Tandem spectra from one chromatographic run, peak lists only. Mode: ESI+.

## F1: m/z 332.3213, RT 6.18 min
dominant, >50%: 119.0589	332.3214
intermediate, 10-50%: 212.2201
minor, <10%: 91.0236	117.0433	120.0612	214.2338	330.3240

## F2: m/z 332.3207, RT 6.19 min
dominant, >50%: 119.0595	332.3214
intermediate, 10-50%: 212.2200
minor, <10%: 91.0249	117.0436	120.0625	214.2363	330.3223

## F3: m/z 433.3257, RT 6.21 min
dominant, >50%: 433.3268
intermediate, 10-50%: 223.0402	255.1946	271.1921	273.2104	289.2035	290.2089	415.3195
minor, <10%: 147.0945	161.1098	162.1149	163.0919	274.2095	416.3195

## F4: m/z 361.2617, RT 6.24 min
dominant, >50%: 361.2625
intermediate, 10-50%: 135.0931	359.2473	359.2852
minor, <10%: 85.0708	93.0395	121.0735	136.0964	149.1089	163.1272	177.1406	225.0032	341.2744	342.2765

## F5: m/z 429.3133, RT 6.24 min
dominant, >50%: 429.3154
intermediate, 10-50%: 115.0104	151.0526	191.0861
minor, <10%: 81.0362	123.0565	124.0600	149.0704	152.0548	177.0722	205.1030	289.2001	411.3161	413.3684

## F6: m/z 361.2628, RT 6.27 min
dominant, >50%: 361.2618
intermediate, 10-50%: 359.2480
minor, <10%: 101.0316	126.0271	133.0427	135.0225	196.0908	210.1176	217.1747	223.9877	340.2283	341.2750	343.2524	357.2269

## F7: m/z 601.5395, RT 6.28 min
dominant, >50%: 283.2505
intermediate, 10-50%: 247.2267	265.2388	284.2540
minor, <10%: 135.0919	139.0877	149.1092	153.1047	163.1263	167.1220	181.1380	199.1520	248.2309	266.2419

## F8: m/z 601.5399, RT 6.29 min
dominant, >50%: 283.2508
intermediate, 10-50%: 247.2273	265.2389	284.2545
minor, <10%: 121.0749	135.0923	139.0877	149.1097	153.1046	163.1263	167.1217	177.1438	181.1389	266.2429

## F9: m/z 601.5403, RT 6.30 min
dominant, >50%: 283.2509
intermediate, 10-50%: 247.2270	265.2390	284.2545
minor, <10%: 121.0749	135.0923	139.0877	149.1093	153.1050	163.1268	167.1219	195.1562	199.1512	266.2426

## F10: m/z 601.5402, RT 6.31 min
dominant, >50%: 283.2508
intermediate, 10-50%: 247.2270	265.2389	284.2544
minor, <10%: 135.0920	139.0875	149.1089	153.1049	163.1265	167.1220	171.1174	213.1679	248.2299	266.2425

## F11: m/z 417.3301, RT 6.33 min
dominant, >50%: 137.0350	417.3311
minor, <10%: 109.0746	138.0379	163.0523	177.0699	179.0872	189.0735	191.0886	203.0868	207.0830	217.1037	357.2183	399.3197

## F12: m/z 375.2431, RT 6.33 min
dominant, >50%: 375.2439
minor, <10%: 113.0367	129.0309	175.0970	184.0645	213.1453	215.1599	277.2024	284.2715	332.3171	339.2373	357.2661	373.3065	373.3430

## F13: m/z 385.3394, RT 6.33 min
dominant, >50%: 385.3364
intermediate, 10-50%: 109.0737	135.0922	149.1086	161.1107	189.1476	201.1471	215.1619	217.1779	339.2144	367.3322	368.3316	383.3430
minor, <10%: 177.1448

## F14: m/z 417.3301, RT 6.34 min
dominant, >50%: 137.0349	417.3300
intermediate, 10-50%: 207.0843
minor, <10%: 83.0545	97.0742	138.0382	151.0557	163.0539	177.0715	179.0862	189.0709	191.0882	217.1064	399.3192

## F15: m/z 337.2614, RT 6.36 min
dominant, >50%: 337.2614
intermediate, 10-50%: 268.2867
minor, <10%: 85.0688	97.0715	165.0837	254.2696	259.1560	269.2872	293.2856	300.7024	318.2647	321.2188	335.2556	335.3362

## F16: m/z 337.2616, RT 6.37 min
dominant, >50%: 337.2622
intermediate, 10-50%: 268.2851
minor, <10%: 94.0431	109.0737	113.0328	254.2660	269.2878	293.2835	317.2355	335.1503	335.2055	335.2510	335.2831	335.7001

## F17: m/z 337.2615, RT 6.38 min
dominant, >50%: 337.2619
intermediate, 10-50%: 268.2852
minor, <10%: 84.9985	87.0139	95.0537	97.0718	109.0753	113.0314	119.0567	135.0934	269.2918	279.1462	319.2560	335.2592

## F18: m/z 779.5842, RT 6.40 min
dominant, >50%: 359.2468	443.3076
intermediate, 10-50%: 360.2501	444.3102
minor, <10%: 361.2536	445.3135

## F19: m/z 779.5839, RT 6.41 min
dominant, >50%: 359.2469	443.3080
intermediate, 10-50%: 360.2502	444.3109
minor, <10%: 361.2538	445.3128	461.3187

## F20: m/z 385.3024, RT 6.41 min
dominant, >50%: 385.3024
intermediate, 10-50%: 121.0738	135.0925	339.2590
minor, <10%: 107.0572	109.0722	119.0593	133.0745	137.0345	149.1111	159.0945	161.1102	163.1265	175.1270

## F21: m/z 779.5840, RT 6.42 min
dominant, >50%: 359.2464	443.3072
intermediate, 10-50%: 360.2498	444.3105
minor, <10%: 445.3168

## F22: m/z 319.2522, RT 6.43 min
dominant, >50%: 113.0326
intermediate, 10-50%: 81.0385	87.0134	93.0400	95.0198	95.0564	121.0748	133.0773	135.0930	145.0781	197.1342	245.2119	301.2423	319.2524

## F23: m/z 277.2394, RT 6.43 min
dominant, >50%: 277.2375
intermediate, 10-50%: 81.0040	95.0570	105.0409	109.0712	119.0586	123.0879	133.0782	137.1084	147.0932	151.0932	259.2280
minor, <10%: 82.0404	91.0240

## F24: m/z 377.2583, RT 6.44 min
dominant, >50%: 377.2592
minor, <10%: 87.0138	98.0305	105.0439	121.0757	181.0602	209.1107	325.6556	334.2099	355.2054	357.2680	358.2742	370.1953	373.2174

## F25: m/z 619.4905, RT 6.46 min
dominant, >50%: 321.2293
intermediate, 10-50%: 322.2333
minor, <10%: 323.2348

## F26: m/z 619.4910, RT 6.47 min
dominant, >50%: 321.2292
intermediate, 10-50%: 322.2333
minor, <10%: 323.2376

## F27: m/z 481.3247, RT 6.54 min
dominant, >50%: 481.3257
intermediate, 10-50%: 165.0689
minor, <10%: 140.0447	154.9884	162.0682	205.1029	229.1035	310.3068	317.2368	447.3418	463.3376	478.3566	479.2904	479.3935

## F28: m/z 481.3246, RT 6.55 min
dominant, >50%: 481.3265
minor, <10%: 98.9543	145.0773	154.9869	165.0689	189.1107	229.0242	317.2380	318.2378	333.2650	447.3441	463.3394	479.3051	479.3468

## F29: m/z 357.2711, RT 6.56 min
dominant, >50%: 357.2700
intermediate, 10-50%: 95.0562	109.0724	121.0774	135.0933	147.0936	295.2514
minor, <10%: 83.0545	105.0417	149.1086	161.1094	163.1254	189.1446	339.2604

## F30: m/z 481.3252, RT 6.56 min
dominant, >50%: 481.3263
minor, <10%: 123.0233	154.9847	165.0732	173.0019	317.2316	328.2531	329.2348	341.2316	387.2318	463.3385	479.2778	479.3055	479.3364

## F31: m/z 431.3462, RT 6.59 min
dominant, >50%: 151.0524	431.3470
minor, <10%: 152.0555	165.0681	175.0916	177.0716	191.0885	203.0869	205.1048	217.1045	221.1002	231.1214	413.3347	414.3357

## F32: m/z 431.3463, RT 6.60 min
dominant, >50%: 151.0524	431.3472
minor, <10%: 123.0547	152.0560	177.0695	191.0868	203.0892	205.1037	217.1054	221.1008	231.1241	293.2703	413.3344	414.3365

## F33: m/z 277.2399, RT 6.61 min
dominant, >50%: 81.0012	277.2394
intermediate, 10-50%: 79.0229	81.0404	83.0550	93.0395	95.0567	105.0417	111.0513	119.0558	122.0801	123.0571	135.0901	259.2273

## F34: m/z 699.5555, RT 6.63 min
dominant, >50%: 361.2630
intermediate, 10-50%: 358.2541	362.2666
minor, <10%: 189.1026	198.1080	358.7564	363.2700	527.4012	527.9037

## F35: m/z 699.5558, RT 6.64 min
dominant, >50%: 361.2627
intermediate, 10-50%: 358.2541	362.2660
minor, <10%: 189.1023	198.1084	358.7557	363.2690	527.4005	527.9031

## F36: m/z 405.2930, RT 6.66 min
dominant, >50%: 151.0525
intermediate, 10-50%: 191.0879	387.2816	403.2757
minor, <10%: 152.0568	205.1053	388.2831

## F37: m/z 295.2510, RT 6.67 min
dominant, >50%: 113.0326	295.2517
minor, <10%: 87.0128	95.0195	95.0551	114.0356	121.0748

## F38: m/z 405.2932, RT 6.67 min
dominant, >50%: 151.0525
intermediate, 10-50%: 191.0879	387.2818
minor, <10%: 123.0555	152.0567	177.0715	192.0923	205.1025	388.2831	403.2752

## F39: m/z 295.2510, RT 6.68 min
dominant, >50%: 113.0326	295.2515
minor, <10%: 81.0391	87.0131	95.0204	107.0578	114.0364	277.2394

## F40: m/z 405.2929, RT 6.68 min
dominant, >50%: 151.0529
intermediate, 10-50%: 191.0873	387.2829
minor, <10%: 123.0537	152.0566	175.0914	205.1014	388.2820	403.2737

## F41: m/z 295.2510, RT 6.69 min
dominant, >50%: 113.0327	295.2511
minor, <10%: 81.0388	83.0540	87.0132	95.0195	95.0570	97.0722	107.0560	109.0745	114.0353	119.0596	123.0913	277.2396

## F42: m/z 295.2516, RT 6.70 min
dominant, >50%: 113.0326	295.2509
minor, <10%: 81.0382	83.0540	87.0141	91.0262	93.0408	95.0207	97.0724	107.0558	119.0577	123.0920	259.2258	277.2375

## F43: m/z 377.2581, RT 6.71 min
dominant, >50%: 377.2581
intermediate, 10-50%: 375.2433
minor, <10%: 374.7511

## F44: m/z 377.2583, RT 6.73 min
dominant, >50%: 377.2584
intermediate, 10-50%: 375.2440
minor, <10%: 374.7490

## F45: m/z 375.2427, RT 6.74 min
dominant, >50%: 375.2433
minor, <10%: 124.9964	130.9766	263.2206	315.2222	319.1857	337.1951	337.2649	373.2415

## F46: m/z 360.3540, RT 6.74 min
dominant, >50%: 119.0588	360.3538
intermediate, 10-50%: 240.2520
minor, <10%: 91.0240	117.0437	120.0618	242.2724

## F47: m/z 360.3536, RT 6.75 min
dominant, >50%: 119.0590	360.3541
intermediate, 10-50%: 240.2524
minor, <10%: 91.0242	117.0427	120.0620	241.2541	317.1644

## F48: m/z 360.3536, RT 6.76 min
dominant, >50%: 119.0591	360.3538
intermediate, 10-50%: 240.2525
minor, <10%: 91.0239	117.0418	120.0621	241.2540	242.2727	294.3022	317.1676	335.1786	358.2630

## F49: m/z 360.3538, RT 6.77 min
dominant, >50%: 119.0588	360.3537
intermediate, 10-50%: 240.2536
minor, <10%: 91.0248	117.0428	120.0629	121.0732	241.2588	242.2675	358.2618	358.3217

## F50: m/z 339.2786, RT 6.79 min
dominant, >50%: 339.2773
intermediate, 10-50%: 81.0391	95.0561
minor, <10%: 83.0546	93.0402	97.0712	109.0740	121.0750	135.0898	261.2429	262.2440	268.2853	337.1599	337.2716

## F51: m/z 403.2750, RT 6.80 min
dominant, >50%: 403.2748
intermediate, 10-50%: 401.2595
minor, <10%: 82.9788	151.0539	239.2202	343.2530

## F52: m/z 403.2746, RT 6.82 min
dominant, >50%: 403.2739
intermediate, 10-50%: 401.2589
minor, <10%: 82.9778	239.2216	279.1845	315.2077	343.2522	344.2562

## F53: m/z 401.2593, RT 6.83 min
dominant, >50%: 401.2589
minor, <10%: 82.9129	82.9787	95.0545	124.9962	135.0218	180.0779	239.2266	297.1976	329.1635	343.2475	381.3206	399.2606	399.3036

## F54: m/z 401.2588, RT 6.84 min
dominant, >50%: 401.2595
minor, <10%: 102.0297	124.9952	136.0247	189.1095	196.2030	199.0908	255.2075	311.2351	337.8820	343.2485	384.3777	391.1819	399.2914

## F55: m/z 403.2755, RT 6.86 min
dominant, >50%: 403.2750
intermediate, 10-50%: 401.2586

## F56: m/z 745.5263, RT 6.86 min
dominant, >50%: 375.2422	393.2531
intermediate, 10-50%: 376.2453	394.2574	403.2725
minor, <10%: 333.2341	361.2646	377.2463	393.1754	395.2617	404.2766

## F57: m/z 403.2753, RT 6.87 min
dominant, >50%: 403.2752
intermediate, 10-50%: 401.2596
minor, <10%: 383.3273

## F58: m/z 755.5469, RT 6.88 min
dominant, >50%: 375.2429	403.2755
intermediate, 10-50%: 376.2447	401.2607	404.2787
minor, <10%: 377.2573	402.2672	405.2837

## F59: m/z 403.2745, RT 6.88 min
dominant, >50%: 401.2593	403.2752

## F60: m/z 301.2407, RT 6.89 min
dominant, >50%: 81.0026	81.0380	95.0191	95.0566	301.2408
intermediate, 10-50%: 83.0549	107.0206	109.0732	121.0412	121.0737	133.0764	149.1083	185.1104	205.1422

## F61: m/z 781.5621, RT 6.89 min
dominant, >50%: 401.2593	403.2751
intermediate, 10-50%: 402.2630	404.2799
minor, <10%: 405.2849

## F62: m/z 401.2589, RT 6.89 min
dominant, >50%: 401.2593
minor, <10%: 311.2858	399.3158

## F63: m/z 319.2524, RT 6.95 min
dominant, >50%: 113.0328
intermediate, 10-50%: 81.0371	87.0138	95.0195	95.0555	121.0752	135.0924	319.2516
minor, <10%: 93.0408	109.0742	223.1522	245.2099	283.2287	301.2417

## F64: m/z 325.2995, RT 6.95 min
dominant, >50%: 95.0565	121.0749	135.0932	289.2741	325.3007
intermediate, 10-50%: 79.0228	81.0379	87.0133	101.0297	109.0735	111.0893	123.0888	307.2916	323.2432

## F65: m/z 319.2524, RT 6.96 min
dominant, >50%: 113.0326
intermediate, 10-50%: 81.0385	87.0132	95.0199	95.0556	109.0727	319.2520
minor, <10%: 93.0401	119.0584	121.0745	135.0907	147.0935	223.1539	245.2111

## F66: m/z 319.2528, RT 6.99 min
dominant, >50%: 113.0327	319.2533
intermediate, 10-50%: 81.0376	87.0138	93.0421	95.0197	95.0559	107.0591	121.0751	135.0922	223.1523	245.2125	301.2444
minor, <10%: 139.0507

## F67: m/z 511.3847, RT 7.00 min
dominant, >50%: 154.9876	386.2998	511.3857
intermediate, 10-50%: 122.0695	134.0735	175.1241	180.0819	229.0289	326.2741	341.2977	368.2826	387.3003	493.3809	509.3345

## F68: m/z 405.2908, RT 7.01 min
dominant, >50%: 405.2907
intermediate, 10-50%: 403.2663
minor, <10%: 133.0621	150.0635	183.0790	317.1924	345.2624	385.3015	385.7858	402.2612

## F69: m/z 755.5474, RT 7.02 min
dominant, >50%: 377.2586	401.2587
intermediate, 10-50%: 402.2631	405.2908
minor, <10%: 378.2611	403.2689	406.2945

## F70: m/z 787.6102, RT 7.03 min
dominant, >50%: 405.2906
intermediate, 10-50%: 401.2592	402.2628	406.2937
minor, <10%: 403.2664	407.2991

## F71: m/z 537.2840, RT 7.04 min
dominant, >50%: 537.2839
intermediate, 10-50%: 421.2317	422.2384	509.2874
minor, <10%: 407.2162	423.2435	435.2481	436.2537	437.2636	438.2678	449.2291	510.2913	521.2498	522.2587

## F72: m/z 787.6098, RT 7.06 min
dominant, >50%: 405.2906
intermediate, 10-50%: 401.2591	406.2942
minor, <10%: 402.2636	407.2968

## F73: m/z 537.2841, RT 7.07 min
dominant, >50%: 537.2839
intermediate, 10-50%: 509.2870
minor, <10%: 392.1900	406.2066	407.2155	421.2324	422.2368	435.2498	436.2549	437.2640	438.2677	449.2251	510.2912	522.2580

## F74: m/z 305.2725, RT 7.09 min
dominant, >50%: 305.2758
intermediate, 10-50%: 80.0179	81.0024	81.0380	83.0543	93.0407	95.0553	109.0741	121.0759	133.0766	135.0929	147.0955	161.1101	287.2628

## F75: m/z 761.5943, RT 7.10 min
dominant, >50%: 405.2906
intermediate, 10-50%: 377.2580	378.2603	379.2738	403.2737	406.2944
minor, <10%: 380.2783	401.2616	402.2637	404.2777	407.2986

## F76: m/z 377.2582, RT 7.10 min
dominant, >50%: 377.2579
minor, <10%: 82.9806	113.0325	121.0742	124.9944	133.0797	135.0930	301.2408	319.2469	333.1403	335.1533	357.2688	375.1811	375.3022

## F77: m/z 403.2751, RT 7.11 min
dominant, >50%: 403.2754
intermediate, 10-50%: 401.2595

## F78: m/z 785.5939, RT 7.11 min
dominant, >50%: 403.2751
intermediate, 10-50%: 404.2786	405.2895
minor, <10%: 401.2596	402.2628	406.2930

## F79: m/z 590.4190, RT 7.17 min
dominant, >50%: 400.2658
intermediate, 10-50%: 210.1094	359.2154	400.7682	401.2701
minor, <10%: 189.1057	219.1147	321.2705	360.2175	377.2267	378.2295	401.2327	401.7707	419.2393

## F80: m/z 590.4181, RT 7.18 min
dominant, >50%: 400.2663	400.7677
intermediate, 10-50%: 210.1094	359.2161	401.2697
minor, <10%: 219.1152	321.2686	360.2200	377.2268	378.2334	401.2274	401.7681	402.2652	419.2411

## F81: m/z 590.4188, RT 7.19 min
dominant, >50%: 400.2670
intermediate, 10-50%: 210.1099	359.2169	400.7675	401.2707
minor, <10%: 189.1031	219.1157	317.2018	321.2710	360.2231	377.2273	401.2264	401.7691	419.2433

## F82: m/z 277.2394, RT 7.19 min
dominant, >50%: 95.0199	277.2398
minor, <10%: 81.0015	81.0378	83.0527	91.0240	95.0551	96.0224	97.0708	109.0382	119.0611	137.0703

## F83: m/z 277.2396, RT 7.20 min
dominant, >50%: 277.2400
intermediate, 10-50%: 95.0196
minor, <10%: 79.0221	81.0012	81.0390	83.0548	91.0251	95.0558	96.0226	97.0729	109.0362	109.0731	133.0755

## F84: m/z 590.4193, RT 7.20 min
dominant, >50%: 400.2667	400.7693
intermediate, 10-50%: 210.1091	219.1131	359.2162	377.2267	401.2692
minor, <10%: 95.0585	189.1039	360.2181	378.2366	401.2323	402.2329	587.4273

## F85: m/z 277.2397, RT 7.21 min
dominant, >50%: 277.2397
intermediate, 10-50%: 95.0198
minor, <10%: 79.0217	81.0381	83.0547	95.0550	96.0228	97.0710	109.0710	111.0887	121.0739	123.0898	135.0930	151.0924

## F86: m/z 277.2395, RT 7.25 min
dominant, >50%: 277.2389
intermediate, 10-50%: 95.0195
minor, <10%: 81.0023	81.0374	83.0218	83.0548	95.0558	96.0220	97.0712	109.0363	109.0728	119.0622	124.0584	133.0755

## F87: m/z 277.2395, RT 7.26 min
dominant, >50%: 95.0193	277.2407
minor, <10%: 81.0035	81.0362	83.0551	91.0245	93.0388	95.0555	96.0247	97.0708	105.0378	109.0365	119.0592	225.1477

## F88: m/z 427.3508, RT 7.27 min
dominant, >50%: 165.0699	427.3516
intermediate, 10-50%: 83.0540	166.0730	203.0864	205.1064
minor, <10%: 95.0555	97.0721	163.0911	177.0696	187.0922	204.0917	231.1233	233.1372

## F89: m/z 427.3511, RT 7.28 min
dominant, >50%: 165.0703	427.3506
intermediate, 10-50%: 191.0869	205.1028
minor, <10%: 83.0551	149.0719	163.0913	163.1246	166.0736	177.0698	219.1224	231.1251	345.2660	409.3393

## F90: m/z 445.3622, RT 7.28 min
dominant, >50%: 165.0694	427.3518
intermediate, 10-50%: 166.0713	205.1049	428.3545
minor, <10%: 81.0406	83.0535	177.0700	191.0874	203.0866	231.1186	289.2005	371.2865	429.3598

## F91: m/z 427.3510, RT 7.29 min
dominant, >50%: 165.0696	427.3509
minor, <10%: 83.0544	111.0892	149.0734	163.0884	166.0729	177.0683	191.0871	203.0894	205.1049	219.1215	345.2711	409.3414

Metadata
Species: Homo sapiens
MS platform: maXis
This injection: material: feces on swab; treatment: storage in 100% ethanol
Title: 20200205 FecalKit LCMS Evaluation
Keywords: fecal, swabs
